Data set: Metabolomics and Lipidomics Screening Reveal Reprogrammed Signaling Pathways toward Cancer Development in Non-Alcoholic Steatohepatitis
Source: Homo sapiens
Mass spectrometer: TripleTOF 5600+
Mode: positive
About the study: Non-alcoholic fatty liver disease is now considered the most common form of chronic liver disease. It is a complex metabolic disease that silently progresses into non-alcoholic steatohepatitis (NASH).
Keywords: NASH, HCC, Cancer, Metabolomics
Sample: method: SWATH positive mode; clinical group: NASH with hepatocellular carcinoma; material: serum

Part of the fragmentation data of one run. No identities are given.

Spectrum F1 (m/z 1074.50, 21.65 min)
+++ (> 20 %) at m/z 555.344, 557.359, 558.369, 559.395, 561.402, 567.290, 569.312, 575.377, 577.384, 579.346, 587.316, 599.373, 613.320, 616.344, 619.313, 1051.699, 1054.682, 1055.619, 1057.614, 1059.690, 1060.646, 1063.688, 1065.652, 1067.666, 1068.631, 1069.596, 1069.744, 1071.603.

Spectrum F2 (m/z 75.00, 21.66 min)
+ (≤ 5 %) at m/z 50.014, 52.027, 55.054, 58.027, 58.065, 58.870, 60.082, 61.055, 65.040, 67.992, 68.048, 70.066, 72.042.
++ (5–20 %) at m/z 51.023, 53.002, 53.038, 60.050, 61.029, 69.046.
+++ (> 20 %) at m/z 59.050.

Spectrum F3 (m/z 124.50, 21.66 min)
++ (5–20 %) at m/z 51.025, 53.041, 55.054, 60.051, 69.069, 79.054, 81.072, 91.055, 93.058, 103.059, 105.069, 107.074, 108.081, 109.076, 114.091, 119.090, 120.081.
+++ (> 20 %) at m/z 58.066, 59.049, 59.071, 65.040, 72.081, 73.065, 77.038, 109.010, 118.086, 121.026, 122.094.

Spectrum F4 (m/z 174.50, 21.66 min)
++ (5–20 %) at m/z 55.055, 57.071, 59.049, 77.037, 79.052, 81.069, 91.053, 102.091, 105.071, 107.084, 115.053, 117.069, 119.062, 120.081, 129.069, 133.096, 135.102, 152.141, 153.129, 158.092, 159.155, 162.124, 163.038, 169.079, 170.096, 172.100.
+++ (> 20 %) at m/z 149.023, 158.153.

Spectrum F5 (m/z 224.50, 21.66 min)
++ (5–20 %) at m/z 67.054, 79.053, 91.054, 95.083, 105.067, 107.084, 119.084, 121.099, 131.083, 133.100, 135.116, 145.099, 149.094, 161.132, 189.162, 203.141, 206.165, 207.170, 214.085, 217.108, 219.173.
+++ (> 20 %) at m/z 81.069, 93.069, 149.022, 159.065, 163.148, 205.158, 220.182.

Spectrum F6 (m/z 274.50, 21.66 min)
+ (≤ 5 %) at m/z 57.069, 67.053, 69.068, 109.098, 119.084, 121.028, 121.101, 123.115, 133.099, 135.115, 137.131, 147.115, 149.100, 149.130, 193.115, 195.137, 201.047, 245.226, 251.200, 256.299, 261.225, 263.242.
++ (5–20 %) at m/z 81.069, 95.084, 150.025, 205.085, 270.281.
+++ (> 20 %) at m/z 149.023.

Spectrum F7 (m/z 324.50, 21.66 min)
++ (5–20 %) at m/z 57.070, 81.070, 89.060, 123.115, 133.099, 147.118, 151.099, 185.118, 199.166, 249.187, 275.202, 281.243, 289.271, 301.142, 303.229, 307.248, 310.270, 319.281, 321.246.
+++ (> 20 %) at m/z 147.080, 279.230, 291.229, 304.299, 305.249, 311.256, 312.363, 313.273, 313.366.

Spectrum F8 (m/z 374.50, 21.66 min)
++ (5–20 %) at m/z 121.101, 132.100, 135.117, 227.178, 241.174, 267.001, 352.305, 353.266, 355.073, 371.258, 371.322, 372.255.
+++ (> 20 %) at m/z 129.056, 133.094, 149.023, 151.098, 195.125, 333.297, 338.345, 341.268, 354.338, 355.274, 357.286, 359.298, 361.300, 363.312, 365.185, 369.335.

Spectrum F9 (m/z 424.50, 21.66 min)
++ (5–20 %) at m/z 239.148, 367.297, 377.337, 399.322, 406.335, 407.331, 409.305.
+++ (> 20 %) at m/z 133.093, 361.310, 383.290, 385.309, 386.313, 387.324, 388.328, 389.335, 391.307, 401.335, 402.329, 403.337, 404.333, 405.336, 411.324, 413.340, 415.341, 417.323, 419.319, 421.336, 422.339.

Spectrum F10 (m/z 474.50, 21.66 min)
+++ (> 20 %) at m/z 223.167, 277.213, 279.230, 389.337, 401.337, 403.355, 405.368, 411.324, 413.338, 415.352, 419.347, 429.336, 431.350, 433.364, 437.339, 439.352, 445.331, 447.345, 449.360, 450.363, 455.356, 457.366, 459.299, 461.316, 462.352, 463.344, 465.358, 467.369.

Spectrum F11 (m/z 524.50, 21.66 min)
++ (5–20 %) at m/z 457.364, 493.383, 508.357, 514.357.
+++ (> 20 %) at m/z 279.230, 405.298, 407.313, 475.378, 483.379, 485.394, 499.376, 501.390, 502.394, 503.313, 503.403, 504.405, 505.326, 506.331, 507.342, 509.361, 513.354, 515.367, 517.384, 518.389, 519.399, 520.404, 521.417, 522.417.

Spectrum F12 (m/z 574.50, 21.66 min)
++ (5–20 %) at m/z 279.231, 501.390, 519.403, 521.414, 537.416, 539.429, 550.357, 554.383, 559.467, 565.433, 567.285, 569.303, 569.418, 571.336, 571.432.
+++ (> 20 %) at m/z 550.629, 551.368, 552.388, 553.392, 555.343, 556.349, 557.361, 558.365, 559.389, 560.393, 561.409, 562.409, 563.424.

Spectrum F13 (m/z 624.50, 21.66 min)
+++ (> 20 %) at m/z 184.074, 279.233, 355.069, 573.447, 589.449, 591.456, 601.388, 602.404, 603.409, 604.404, 605.426, 606.439, 607.448, 608.446, 609.383, 609.463, 610.185, 611.427, 612.178, 613.329, 613.440, 614.451, 615.339, 615.456, 616.452, 617.391, 619.414, 621.413.

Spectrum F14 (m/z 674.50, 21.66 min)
++ (5–20 %) at m/z 323.182, 489.249, 527.297, 546.308, 601.371, 651.275, 655.428, 658.465, 661.522, 666.437, 670.391, 671.410, 672.417.
+++ (> 20 %) at m/z 184.072, 545.308, 650.432, 651.460, 652.447, 653.413, 657.428, 659.402, 661.420, 662.411, 663.422, 664.444, 665.428, 667.452, 669.388.

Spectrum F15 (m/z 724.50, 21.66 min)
+ (≤ 5 %) at m/z 664.468, 681.443, 703.463, 706.538, 708.426, 709.430, 713.454, 714.501, 716.510, 717.464, 717.557, 718.556, 720.443, 720.573, 721.549, 722.542.
++ (5–20 %) at m/z 185.076, 680.434, 701.414, 704.558, 705.455, 707.528, 715.472, 719.562.
+++ (> 20 %) at m/z 184.072, 701.558, 702.561, 703.564.

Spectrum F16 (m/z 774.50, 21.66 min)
+ (≤ 5 %) at m/z 738.449, 753.585, 755.549, 758.208, 759.220, 762.565, 763.561, 764.542, 766.552, 767.512, 767.565.
++ (5–20 %) at m/z 185.076, 737.449, 753.521, 754.543, 761.576, 765.536, 768.527, 769.548, 770.528, 771.517, 772.552.
+++ (> 20 %) at m/z 184.072, 756.552, 757.553, 758.568, 759.569, 760.577.

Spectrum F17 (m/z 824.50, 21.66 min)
+ (≤ 5 %) at m/z 785.454.
++ (5–20 %) at m/z 759.427, 762.451, 763.457, 800.563, 802.526, 803.535, 810.529, 811.513, 812.542, 813.557, 816.559, 817.578, 819.513.
+++ (> 20 %) at m/z 184.073, 761.448, 804.556, 805.550, 806.570, 807.575, 808.583, 809.585, 814.567, 815.562, 818.512, 820.525, 821.530, 822.529.

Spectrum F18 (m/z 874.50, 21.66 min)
+++ (> 20 %) at m/z 575.499, 577.512, 599.494, 600.504, 601.513, 603.529, 604.537, 627.528, 851.527, 852.507, 853.516, 854.538, 855.551, 856.571, 857.520, 858.559, 859.516, 859.579, 860.532, 861.508, 862.589, 864.528, 865.528, 866.525, 867.571, 869.550, 870.539, 871.542.

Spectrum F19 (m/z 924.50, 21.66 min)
++ (5–20 %) at m/z 501.291, 906.639, 907.465, 915.584, 920.461.
+++ (> 20 %) at m/z 298.995, 505.274, 627.530, 628.534, 901.519, 902.512, 903.498, 904.498, 905.509, 906.530, 908.558, 909.565, 910.576, 911.463, 912.615, 913.478, 913.595, 914.638, 916.579, 919.466, 921.484, 922.521, 924.497.

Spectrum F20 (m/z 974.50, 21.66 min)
+++ (> 20 %) at m/z 487.336, 505.304, 513.344, 515.370, 521.240, 523.261, 527.309, 529.333, 531.346, 541.290, 543.279, 545.271, 547.311, 551.304, 951.587, 952.630, 955.632, 957.649, 958.660, 959.594, 960.695, 961.652, 962.670, 963.480, 965.545, 969.648, 970.568, 971.621.

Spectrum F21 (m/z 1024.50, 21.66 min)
+++ (> 20 %) at m/z 541.279, 551.311, 555.332, 557.360, 565.262, 569.295, 571.329, 575.379, 579.354, 589.273, 597.343, 1002.678, 1003.604, 1004.628, 1007.488, 1007.601, 1009.540, 1010.575, 1010.662, 1011.541, 1011.625, 1013.645, 1015.626, 1016.619, 1019.639, 1020.665, 1021.708, 1022.753.

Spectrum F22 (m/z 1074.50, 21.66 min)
+++ (> 20 %) at m/z 557.356, 559.401, 571.343, 575.371, 577.367, 595.322, 597.351, 613.327, 614.334, 1052.641, 1053.533, 1053.622, 1053.723, 1054.646, 1055.634, 1060.629, 1061.605, 1061.700, 1063.642, 1064.626, 1064.701, 1065.649, 1065.729, 1066.518, 1067.517, 1067.670, 1069.676, 1071.645.

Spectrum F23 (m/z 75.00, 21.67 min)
+ (≤ 5 %) at m/z 50.016, 51.024, 52.021, 55.052, 56.056, 57.056, 58.066, 59.652, 60.081, 65.037, 67.989, 71.048, 72.082, 73.062.
++ (5–20 %) at m/z 53.002, 53.039, 60.046, 61.030, 61.041, 69.044, 70.065.
+++ (> 20 %) at m/z 59.049.

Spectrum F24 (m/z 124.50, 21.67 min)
++ (5–20 %) at m/z 55.054, 57.069, 59.072, 70.064, 72.079, 81.068, 94.062, 106.062, 109.009, 109.082, 110.015, 115.053, 120.080, 121.088.
+++ (> 20 %) at m/z 58.065, 59.049, 60.044, 65.038, 73.064, 77.038, 79.054, 91.051, 93.056, 107.074, 108.080, 118.086, 121.029, 122.095.

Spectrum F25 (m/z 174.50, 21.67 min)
++ (5–20 %) at m/z 55.053, 57.069, 69.069, 73.064, 79.053, 91.052, 93.069, 95.085, 102.092, 107.083, 117.063, 120.084, 121.096, 128.062, 133.099, 135.043, 145.094, 152.143, 157.091, 158.097, 159.092, 159.159, 163.037, 170.096, 171.145, 172.104.
+++ (> 20 %) at m/z 149.023, 158.153.

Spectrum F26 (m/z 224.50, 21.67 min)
++ (5–20 %) at m/z 77.037, 91.053, 95.086, 119.086, 131.086, 135.081, 135.115, 149.096, 159.065, 177.130.
+++ (> 20 %) at m/z 67.054, 81.069, 93.070, 107.085, 121.102, 133.101, 145.102, 149.022, 163.145, 187.144, 189.162, 193.155, 205.157, 206.164, 207.174, 217.104, 219.173, 220.181.

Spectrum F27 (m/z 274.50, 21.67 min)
+ (≤ 5 %) at m/z 55.056, 57.071, 69.069, 93.070, 107.085, 109.101, 121.027, 121.101, 123.117, 133.101, 135.118, 137.132, 149.131, 159.115, 173.132, 201.047, 235.207, 251.198, 263.239, 267.185.
++ (5–20 %) at m/z 67.055, 81.070, 95.085, 150.027, 205.083, 256.300, 270.280.
+++ (> 20 %) at m/z 149.023.

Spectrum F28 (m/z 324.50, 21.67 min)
++ (5–20 %) at m/z 89.059, 95.085, 107.075, 111.118, 119.086, 121.102, 133.097, 147.081, 151.099, 201.160, 249.184, 263.239, 281.222, 287.217, 289.275, 291.231, 301.133, 305.245, 307.252, 313.271, 313.366, 317.116, 319.277, 322.275.
+++ (> 20 %) at m/z 279.231, 304.296, 311.256, 312.361.

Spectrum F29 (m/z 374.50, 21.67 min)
+++ (> 20 %) at m/z 89.058, 119.082, 132.100, 133.091, 149.022, 149.131, 151.097, 195.121, 319.271, 331.268, 333.302, 337.311, 338.340, 341.270, 345.271, 349.295, 354.341, 355.073, 355.268, 359.293, 361.305, 362.309, 363.316, 364.325, 365.183, 367.315, 368.313, 370.331.

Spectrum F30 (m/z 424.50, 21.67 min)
++ (5–20 %) at m/z 239.147, 369.314, 373.301, 420.321.
+++ (> 20 %) at m/z 133.093, 361.306, 375.325, 377.340, 383.294, 385.309, 386.314, 387.322, 388.330, 389.332, 401.331, 402.338, 403.329, 404.341, 405.335, 406.342, 407.326, 411.323, 413.337, 415.335, 417.316, 419.319, 421.334, 422.333.

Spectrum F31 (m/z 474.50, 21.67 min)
+++ (> 20 %) at m/z 221.152, 223.167, 277.214, 279.229, 389.338, 401.340, 403.354, 405.367, 411.322, 413.339, 415.353, 419.345, 429.335, 431.349, 433.366, 437.340, 445.331, 447.345, 449.361, 450.363, 455.350, 457.362, 461.314, 462.355, 463.345, 465.361, 467.370, 469.330.

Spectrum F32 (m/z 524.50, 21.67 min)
+++ (> 20 %) at m/z 279.230, 281.246, 457.365, 465.369, 467.382, 473.361, 475.375, 483.379, 485.394, 491.369, 493.385, 499.375, 501.390, 502.395, 503.312, 503.404, 504.409, 505.325, 506.333, 507.348, 508.360, 509.376, 513.354, 515.369, 517.385, 519.398, 520.405, 521.415.

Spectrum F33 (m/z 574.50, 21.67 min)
++ (5–20 %) at m/z 279.232, 501.391, 517.387, 521.417, 537.415, 539.425, 550.354, 554.385, 556.350, 563.421, 565.439, 567.283, 569.302, 569.424, 570.430, 571.334.
+++ (> 20 %) at m/z 519.403, 550.629, 551.369, 552.393, 553.392, 555.344, 557.361, 558.368, 559.388, 560.392, 561.408, 562.414.

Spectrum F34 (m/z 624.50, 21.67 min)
+++ (> 20 %) at m/z 184.073, 279.231, 355.069, 573.451, 589.445, 591.456, 601.388, 602.386, 603.402, 604.402, 605.422, 606.425, 607.377, 607.446, 609.458, 610.184, 611.186, 611.413, 613.330, 613.438, 614.446, 615.450, 616.459, 617.431, 619.404, 620.402, 621.412, 622.417.

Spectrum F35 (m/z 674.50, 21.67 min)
++ (5–20 %) at m/z 323.180, 489.242, 527.297, 601.363, 637.304, 652.459, 654.417, 658.434, 659.486, 660.425, 661.514, 662.421, 666.443, 668.451.
+++ (> 20 %) at m/z 184.072, 545.309, 650.449, 651.461, 653.428, 657.417, 659.394, 661.417, 663.431, 664.423, 665.431, 667.445, 669.389, 671.419.

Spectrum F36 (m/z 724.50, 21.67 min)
+ (≤ 5 %) at m/z 664.458, 681.445, 683.545, 703.380, 706.415, 706.528, 707.407, 707.539, 709.427, 709.509, 711.486, 713.422, 715.479, 716.500, 717.450, 718.571, 720.566.
++ (5–20 %) at m/z 185.077, 680.438, 701.404, 704.559, 705.461, 713.488, 719.554.
+++ (> 20 %) at m/z 184.072, 701.555, 702.559, 703.562.

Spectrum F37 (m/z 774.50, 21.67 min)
+ (≤ 5 %) at m/z 738.461, 739.461, 752.511, 753.473, 753.541, 755.549, 759.237, 762.586, 763.483, 764.534, 765.559.
++ (5–20 %) at m/z 185.076, 737.455, 754.528, 761.575, 766.547, 767.511, 768.522, 769.544, 770.526, 771.531, 772.550.
+++ (> 20 %) at m/z 184.072, 756.551, 757.554, 758.571, 759.574, 760.578.

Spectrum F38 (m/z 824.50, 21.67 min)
+ (≤ 5 %) at m/z 811.505.
++ (5–20 %) at m/z 759.427, 761.451, 762.456, 785.450, 800.570, 801.569, 802.544, 803.529, 805.558, 809.582, 810.577, 812.547, 813.540, 815.558, 816.556, 817.570.
+++ (> 20 %) at m/z 184.073, 804.549, 806.570, 807.573, 808.586, 814.559, 818.514, 819.515, 820.526, 821.529, 822.528.

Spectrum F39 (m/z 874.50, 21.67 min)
++ (5–20 %) at m/z 865.549, 872.556.
+++ (> 20 %) at m/z 575.512, 599.501, 603.530, 604.537, 850.552, 851.513, 852.515, 853.520, 854.521, 854.573, 855.541, 856.554, 857.538, 858.517, 859.528, 860.539, 862.528, 863.581, 864.541, 865.491, 866.572, 867.593, 869.556, 870.536, 871.554, 874.497.

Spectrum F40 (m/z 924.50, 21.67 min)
+++ (> 20 %) at m/z 481.270, 489.345, 491.375, 505.262, 627.534, 628.539, 901.516, 902.524, 903.530, 905.543, 907.489, 907.556, 907.653, 908.609, 909.552, 910.588, 911.521, 912.596, 913.454, 913.587, 914.617, 915.603, 919.472, 919.565, 921.476, 921.565, 922.632, 924.497.

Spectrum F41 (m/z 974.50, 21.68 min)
+++ (> 20 %) at m/z 489.356, 491.371, 503.309, 505.328, 507.343, 513.354, 515.377, 521.247, 523.255, 525.301, 527.308, 529.271, 529.328, 531.348, 533.365, 543.290, 551.308, 951.588, 952.615, 953.644, 954.632, 958.656, 963.502, 964.632, 968.656, 969.639, 971.662, 972.625.

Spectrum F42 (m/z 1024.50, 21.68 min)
+++ (> 20 %) at m/z 513.358, 515.367, 529.322, 543.288, 551.299, 553.317, 557.365, 559.386, 561.410, 563.253, 567.286, 569.299, 571.328, 579.345, 589.281, 595.322, 597.347, 1002.683, 1003.537, 1007.595, 1008.685, 1011.617, 1012.657, 1017.678, 1019.533, 1019.633, 1020.616, 1022.753.

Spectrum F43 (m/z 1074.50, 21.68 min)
+++ (> 20 %) at m/z 531.341, 555.344, 559.387, 561.414, 567.285, 571.335, 575.369, 577.382, 592.276, 595.322, 597.348, 599.370, 1053.679, 1055.652, 1056.637, 1057.580, 1059.574, 1059.674, 1061.653, 1062.623, 1063.720, 1065.719, 1067.604, 1067.714, 1068.663, 1069.714, 1070.696, 1071.584.

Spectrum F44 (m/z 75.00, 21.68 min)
+ (≤ 5 %) at m/z 50.012, 51.024, 55.055, 56.050, 58.861, 59.272, 60.081, 67.058, 68.046, 69.065, 70.066, 72.046, 72.084, 73.047, 73.068.
++ (5–20 %) at m/z 53.038, 60.048, 61.029, 65.040, 69.045.
+++ (> 20 %) at m/z 53.003, 59.049.

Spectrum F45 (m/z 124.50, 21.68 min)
++ (5–20 %) at m/z 55.053, 59.071, 60.048, 61.031, 67.049, 70.063, 79.055, 80.046, 91.054, 95.059, 100.073, 106.062, 107.072, 109.011, 115.053, 119.054, 120.079.
+++ (> 20 %) at m/z 58.064, 59.048, 65.037, 72.079, 73.063, 77.036, 93.056, 108.078, 118.086, 121.026, 122.092.

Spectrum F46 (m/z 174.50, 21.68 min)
++ (5–20 %) at m/z 55.052, 57.068, 73.063, 91.053, 93.067, 102.090, 105.070, 121.099, 133.097, 135.039, 135.104, 141.070, 143.071, 146.072, 151.113, 152.142, 156.075, 157.088, 158.094, 159.153, 162.115, 163.040, 163.131, 169.087, 170.093, 171.094.
+++ (> 20 %) at m/z 149.021, 158.153.

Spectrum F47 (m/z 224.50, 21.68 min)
++ (5–20 %) at m/z 57.070, 69.070, 79.055, 91.053, 121.101, 129.066, 135.081, 135.117, 143.085, 145.102, 173.084, 195.142, 213.162, 217.112.
+++ (> 20 %) at m/z 67.055, 81.069, 93.070, 95.086, 107.085, 119.088, 133.102, 149.024, 149.096, 163.149, 205.160, 207.168, 219.172, 220.183.

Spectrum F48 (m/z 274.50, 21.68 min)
+ (≤ 5 %) at m/z 55.054, 57.070, 69.070, 93.072, 107.084, 109.100, 121.030, 121.101, 123.116, 133.102, 135.118, 147.117, 149.135, 171.105, 201.046, 209.156, 223.167, 251.200, 256.302, 261.219, 263.238.
++ (5–20 %) at m/z 67.054, 81.070, 95.086, 150.027, 205.085, 270.278.
+++ (> 20 %) at m/z 149.024.

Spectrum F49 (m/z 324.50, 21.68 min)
++ (5–20 %) at m/z 57.069, 89.061, 98.985, 133.092, 135.116, 147.081, 151.096, 171.107, 269.219, 279.228, 280.240, 289.274, 291.231, 295.222, 305.249, 305.294, 307.250, 309.277, 311.257, 311.292, 313.238, 313.272, 314.284, 317.245, 319.272.
+++ (> 20 %) at m/z 304.298, 312.360, 313.363.

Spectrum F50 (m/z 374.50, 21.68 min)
++ (5–20 %) at m/z 132.100, 277.216.
+++ (> 20 %) at m/z 89.058, 97.100, 133.089, 135.114, 145.098, 149.021, 151.096, 195.122, 319.267, 333.298, 337.309, 338.339, 341.251, 354.332, 355.072, 355.272, 356.275, 357.276, 359.298, 361.305, 363.314, 365.175, 368.314, 368.385, 371.250, 371.303.

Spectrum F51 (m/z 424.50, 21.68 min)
++ (5–20 %) at m/z 161.129, 175.145, 185.117, 359.293, 369.315, 402.336, 417.342.
+++ (> 20 %) at m/z 133.097, 361.306, 375.328, 383.292, 385.306, 386.312, 387.325, 388.327, 389.333, 401.330, 403.333, 404.334, 405.334, 406.335, 407.327, 411.323, 413.340, 415.327, 419.312, 421.334, 422.334.
